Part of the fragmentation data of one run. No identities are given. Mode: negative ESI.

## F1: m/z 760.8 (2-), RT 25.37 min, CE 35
713.8 44
714.8 352
736.6 141
737.6 999

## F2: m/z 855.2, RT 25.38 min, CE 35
609.3 66
611.2 129
612.1 62
633.0 77
691.1 78
741.1 999
743.1 115
807.0 183
808.1 182
809.0 222
810.1 180
831.3 95
832.2 76
837.2 70

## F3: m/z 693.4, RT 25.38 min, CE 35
407.2 57
529.3 999
530.3 319
531.2 48
571.3 215
572.4 91
583.4 37

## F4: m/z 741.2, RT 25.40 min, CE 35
254.9 124
271.1 225
299.2 124
300.0 999
301.1 666
302.1 71
343.0 193
475.1 211
547.1 90
591.1 411
592.3 109
609.0 852
610.0 206
723.1 107

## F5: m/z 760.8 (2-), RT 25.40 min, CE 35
714.8 441
737.0 182
737.7 999

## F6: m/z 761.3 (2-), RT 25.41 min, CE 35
714.2 36
715.0 360
736.6 36
737.2 81
737.9 999

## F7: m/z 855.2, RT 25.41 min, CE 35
611.1 137
633.2 110
647.0 67
691.0 64
693.2 78
741.0 999
785.2 76
807.1 207
808.0 87
809.0 213
810.3 92
831.1 158
835.9 67
837.2 110

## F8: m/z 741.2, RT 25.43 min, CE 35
254.9 138
271.0 237
298.9 93
300.0 999
301.0 731
343.0 234
475.1 243
547.0 95
573.1 64
591.1 466
592.1 174
609.0 946
610.0 235
723.1 139

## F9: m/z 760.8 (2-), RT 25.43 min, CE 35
714.8 355
737.6 999

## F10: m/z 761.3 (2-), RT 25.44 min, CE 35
714.7 237
715.3 115
737.7 999

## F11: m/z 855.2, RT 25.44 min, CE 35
611.0 69
665.0 64
741.1 999
742.1 163
743.2 70
762.9 79
765.1 59
807.1 204
808.2 186
809.1 183
809.8 97
831.0 107
831.8 79
836.8 80

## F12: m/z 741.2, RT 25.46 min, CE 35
255.0 138
271.0 207
299.0 69
300.0 999
301.0 651
302.0 65
343.1 148
475.1 205
547.1 85
591.0 487
592.1 106
609.1 845
610.2 214
723.1 141

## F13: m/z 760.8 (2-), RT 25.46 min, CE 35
714.8 415
737.6 999

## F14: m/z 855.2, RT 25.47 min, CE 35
593.9 45
691.4 54
693.2 67
741.1 999
742.1 75
763.3 46
806.8 150
808.0 102
808.8 77
809.4 96
811.2 55
831.0 79
831.7 99
836.8 44

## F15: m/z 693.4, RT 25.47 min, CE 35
365.2 30
407.2 42
529.3 999
530.2 297
531.2 46
571.2 199
572.3 80
583.3 47
627.8 36

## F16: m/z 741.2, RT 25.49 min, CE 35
254.9 88
271.0 157
299.2 91
300.0 999
301.0 548
343.0 177
475.0 196
547.2 72
572.9 62
591.1 381
592.1 126
609.0 811
610.0 135
723.0 121

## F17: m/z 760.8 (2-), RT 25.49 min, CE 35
714.8 428
737.6 999

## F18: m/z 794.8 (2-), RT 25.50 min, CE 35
359.2 47
492.0 135
493.1 205
659.2 73
662.2 55
725.7 41
747.2 127
748.1 85
749.1 78
769.2 115
770.1 999
771.2 59
776.2 40
1430.3 290

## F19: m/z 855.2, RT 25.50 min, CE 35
647.1 66
741.1 999
741.9 96
763.1 62
764.1 41
807.0 103
808.3 149
809.1 163
810.1 51
811.1 51
830.1 90
831.1 158
831.8 60
832.5 46

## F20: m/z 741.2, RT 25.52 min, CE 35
255.0 138
271.0 193
299.2 130
300.0 999
301.0 585
343.0 245
475.0 224
476.0 64
573.1 84
591.0 574
592.0 149
609.1 768
610.0 239
723.2 112

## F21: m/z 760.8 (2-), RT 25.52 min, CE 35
714.6 303
715.2 86
737.6 999

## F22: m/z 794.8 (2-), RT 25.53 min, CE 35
492.1 114
493.1 233
659.3 39
663.2 50
692.4 36
715.3 37
727.0 67
747.0 206
748.0 263
749.1 54
756.9 44
769.9 999
770.7 250
1430.3 329

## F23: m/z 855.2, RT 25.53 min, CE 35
690.9 41
693.1 41
741.1 999
742.2 120
743.1 62
786.0 47
807.0 124
808.0 57
809.0 226
810.2 49
811.0 43
816.8 52
831.1 91
832.1 80

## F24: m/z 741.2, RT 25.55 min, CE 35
255.0 103
270.9 205
299.0 80
300.0 999
301.0 635
343.1 249
475.0 196
547.2 58
591.1 450
592.1 150
609.0 897
610.1 252
723.0 133
724.2 65

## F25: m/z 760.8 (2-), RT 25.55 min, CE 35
714.8 366
737.6 999

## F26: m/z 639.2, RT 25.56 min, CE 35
271.1 102
413.8 135
475.1 83
477.1 87
519.1 278
551.0 216
592.4 198
593.1 999
593.9 231
595.1 158
610.1 118
619.1 124
621.6 136
622.2 187

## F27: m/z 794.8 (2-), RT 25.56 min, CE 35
492.1 199
493.1 351
659.3 120
661.9 119
733.3 93
747.1 398
747.9 180
748.8 330
750.1 115
751.0 109
770.0 999
770.9 470
771.9 109
1430.4 781

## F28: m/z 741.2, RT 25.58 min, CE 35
255.0 87
271.0 177
300.0 999
301.0 630
302.1 72
343.0 219
373.0 68
475.1 152
573.1 58
591.1 455
592.2 149
609.0 824
610.0 180
723.2 132

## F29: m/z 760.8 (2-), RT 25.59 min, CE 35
714.3 35
714.9 344
737.6 999

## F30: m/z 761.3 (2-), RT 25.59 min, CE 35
714.6 211
715.3 147
737.7 999

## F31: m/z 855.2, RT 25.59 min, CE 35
647.0 159
693.2 61
740.5 96
741.2 999
742.3 60
755.3 35
786.9 49
807.1 235
808.0 138
809.0 322
811.2 82
831.0 100
831.6 71
835.3 44

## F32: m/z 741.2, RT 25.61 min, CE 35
255.0 115
270.9 244
299.1 92
300.0 999
300.9 635
343.0 205
344.0 69
373.1 66
475.1 282
591.1 363
592.1 149
609.1 896
610.1 184
723.1 117

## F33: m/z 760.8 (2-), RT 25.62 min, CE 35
714.8 394
737.6 999

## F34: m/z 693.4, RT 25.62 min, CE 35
365.3 32
407.2 51
529.2 999
530.3 294
531.3 39
571.3 219
572.3 65
583.3 34

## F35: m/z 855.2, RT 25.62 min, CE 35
647.1 172
648.7 32
691.0 33
741.2 999
744.2 31
806.9 81
808.0 67
809.0 254
810.1 80
819.8 33
831.0 75
831.9 56

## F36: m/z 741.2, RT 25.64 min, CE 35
255.1 119
271.0 214
299.3 132
300.0 992
300.9 766
302.1 76
343.1 190
475.2 195
547.2 67
591.1 459
592.1 129
609.1 999
610.1 259
723.1 116

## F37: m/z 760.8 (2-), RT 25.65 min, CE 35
714.9 386
736.9 52
737.7 999

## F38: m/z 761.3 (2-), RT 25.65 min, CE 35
714.6 194
715.3 126
737.7 999

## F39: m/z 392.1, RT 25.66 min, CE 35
271.1 999
272.0 143

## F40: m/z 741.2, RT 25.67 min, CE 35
255.0 119
271.0 220
299.1 94
300.0 956
301.0 639
343.1 235
475.0 231
547.1 63
591.0 443
592.1 117
609.1 999
610.1 228
723.0 125
724.2 61

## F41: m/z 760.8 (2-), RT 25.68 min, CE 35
714.8 359
737.6 999

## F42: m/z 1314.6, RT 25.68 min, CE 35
1266.2 999
1267.3 595
1268.3 358

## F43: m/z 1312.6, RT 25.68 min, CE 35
1266.3 999

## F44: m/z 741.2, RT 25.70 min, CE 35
255.0 139
271.0 259
300.0 999
300.9 687
302.0 90
342.9 195
373.1 76
474.9 236
573.2 78
591.0 477
592.1 141
609.1 962
610.2 266
723.0 119

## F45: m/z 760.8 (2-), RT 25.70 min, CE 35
714.8 393
737.6 999

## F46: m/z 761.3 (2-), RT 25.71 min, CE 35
714.8 316
737.7 999

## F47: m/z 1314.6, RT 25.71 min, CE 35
1266.2 999
1267.3 709
1268.3 376

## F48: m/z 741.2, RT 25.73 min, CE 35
255.0 143
271.0 220
299.2 81
300.0 999
301.0 600
343.0 225
475.0 226
547.1 90
573.2 64
591.0 413
592.0 110
609.0 807
610.1 178
723.1 155

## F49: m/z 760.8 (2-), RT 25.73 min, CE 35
714.8 359
737.5 999

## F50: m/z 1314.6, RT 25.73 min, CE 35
1266.3 999
1267.3 651
1268.4 560

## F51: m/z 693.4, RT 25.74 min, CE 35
365.3 39
407.2 54
529.3 999
530.2 337
531.3 49
571.3 210
572.3 87
583.3 38

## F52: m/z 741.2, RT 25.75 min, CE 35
255.0 97
271.1 223
299.2 106
300.0 999
301.0 579
302.0 82
325.0 57
343.1 141
475.1 247
591.1 471
592.0 112
609.1 842
610.1 181
723.1 129

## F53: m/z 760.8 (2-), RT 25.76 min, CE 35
714.8 349
737.6 999

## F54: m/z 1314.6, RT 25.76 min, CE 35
1266.3 999
1267.3 639
1268.3 748

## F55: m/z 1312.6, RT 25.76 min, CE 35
1266.2 999

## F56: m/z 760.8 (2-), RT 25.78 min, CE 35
714.9 351
737.6 999

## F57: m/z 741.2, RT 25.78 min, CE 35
255.1 93
271.0 175
299.3 107
300.0 999
301.0 496
301.9 67
343.0 211
475.0 189
591.0 417
592.1 124
609.1 862
610.1 220
716.7 223
723.1 96

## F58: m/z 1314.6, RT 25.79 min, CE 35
1266.3 919
1267.3 620
1268.3 999

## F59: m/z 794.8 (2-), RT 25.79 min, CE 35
492.0 52
493.1 78
661.8 44
727.1 76
747.0 146
747.9 88
749.0 112
750.1 37
751.1 33
769.6 569
770.2 999
771.1 99
772.3 32
1430.5 278

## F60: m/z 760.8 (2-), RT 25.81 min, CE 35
714.6 264
715.2 82
737.6 999

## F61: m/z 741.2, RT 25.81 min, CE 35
255.0 133
271.0 185
300.0 999
301.0 682
343.0 192
475.0 200
476.2 71
591.1 431
592.3 110
609.1 850
610.1 216
716.5 284
717.5 85
723.1 124

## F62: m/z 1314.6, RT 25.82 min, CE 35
1266.3 408
1267.5 411
1268.4 999

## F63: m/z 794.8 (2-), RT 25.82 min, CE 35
358.3 37
492.0 61
727.0 110
747.1 180
747.8 72
749.1 57
769.9 999
771.0 78
773.8 47
1430.3 347

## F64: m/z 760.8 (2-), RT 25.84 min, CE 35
714.8 370
737.7 999

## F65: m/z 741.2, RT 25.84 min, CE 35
255.0 115
271.0 225
299.1 97
300.0 999
301.0 547
342.9 233
475.0 244
591.0 505
592.2 122
609.1 921
610.1 240
716.4 299
717.3 223
723.0 107

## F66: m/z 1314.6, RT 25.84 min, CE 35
1266.4 196
1267.5 186
1268.3 999

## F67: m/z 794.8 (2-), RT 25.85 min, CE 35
493.1 63
631.0 60
633.2 54
727.2 245
746.5 122
747.3 375
749.0 112
750.0 64
769.5 466
770.1 586
770.7 237
771.5 126
1430.3 999
1431.5 76

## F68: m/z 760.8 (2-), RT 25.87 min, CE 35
714.6 290
715.2 76
737.6 999

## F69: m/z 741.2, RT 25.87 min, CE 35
271.1 228
299.2 96
300.0 999
301.0 572
343.1 196
475.1 255
591.1 440
592.1 124
609.1 792
610.2 252
693.8 136
716.5 414
717.2 170
723.0 125

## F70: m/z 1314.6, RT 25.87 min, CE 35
1266.3 79
1267.7 171
1268.3 999

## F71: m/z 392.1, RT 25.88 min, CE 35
271.0 999
272.0 159

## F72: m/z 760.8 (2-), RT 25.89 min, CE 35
714.7 348
737.6 999

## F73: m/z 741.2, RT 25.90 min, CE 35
271.0 179
298.9 107
299.9 999
300.9 572
343.0 159
475.1 188
591.1 360
592.1 102
609.0 794
610.2 225
693.9 206
716.4 267
717.1 195
723.2 135

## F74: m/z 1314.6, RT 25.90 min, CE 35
1266.4 52
1268.3 999

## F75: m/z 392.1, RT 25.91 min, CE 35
271.0 999
272.1 116

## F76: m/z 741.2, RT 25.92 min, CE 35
255.1 98
271.0 147
300.0 999
301.0 565
343.1 131
475.0 261
591.1 545
592.1 132
609.0 809
610.0 223
694.9 102
716.4 313
717.1 175
723.1 129

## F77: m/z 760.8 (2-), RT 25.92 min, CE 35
714.7 354
737.5 999

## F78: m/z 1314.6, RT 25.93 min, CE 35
1267.7 125
1268.3 999

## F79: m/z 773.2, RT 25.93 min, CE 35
300.9 39
357.1 80
519.1 31
609.1 76
611.1 39
662.1 37
693.2 83
726.1 78
727.0 999
728.1 65
729.1 89
749.6 31

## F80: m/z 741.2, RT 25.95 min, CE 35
255.1 113
271.0 170
299.1 83
300.0 933
300.9 533
343.0 116
475.1 135
591.1 340
592.1 88
609.1 999
610.1 270
716.4 176
717.2 82
723.1 151

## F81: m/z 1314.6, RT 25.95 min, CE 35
1268.3 999

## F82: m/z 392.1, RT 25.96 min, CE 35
271.0 999
272.0 106

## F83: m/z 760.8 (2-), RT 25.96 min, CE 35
714.8 397
737.6 999

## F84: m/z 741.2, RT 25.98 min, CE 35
255.1 77
271.0 191
300.0 999
301.0 597
325.0 60
343.0 173
475.1 229
547.1 61
591.0 427
592.1 83
609.1 786
610.1 217
716.6 122
723.1 92

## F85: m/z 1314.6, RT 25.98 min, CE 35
1268.2 999

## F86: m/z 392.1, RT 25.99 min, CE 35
271.0 999
271.9 136

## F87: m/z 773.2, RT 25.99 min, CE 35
300.9 132
328.1 86
463.1 211
609.1 220
611.1 111
619.1 53
662.3 133
693.4 68
724.8 65
726.1 207
727.0 999
728.2 157
729.1 155
755.1 69

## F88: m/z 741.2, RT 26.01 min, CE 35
254.9 109
271.0 202
300.0 973
301.0 705
301.9 80
325.1 68
343.1 173
475.0 202
547.1 68
591.0 425
592.2 143
609.1 999
610.0 223
723.1 123

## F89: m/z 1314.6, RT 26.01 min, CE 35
1268.2 999

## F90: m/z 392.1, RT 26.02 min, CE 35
271.0 999
272.1 130

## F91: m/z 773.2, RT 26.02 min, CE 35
301.1 155
328.1 340
463.2 316
523.1 190
524.4 81
565.2 97
609.2 84
611.1 137
662.4 79
724.9 115
725.9 107
727.0 999
728.1 254
729.2 170

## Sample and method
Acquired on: Thermo Scientific LTQ FT
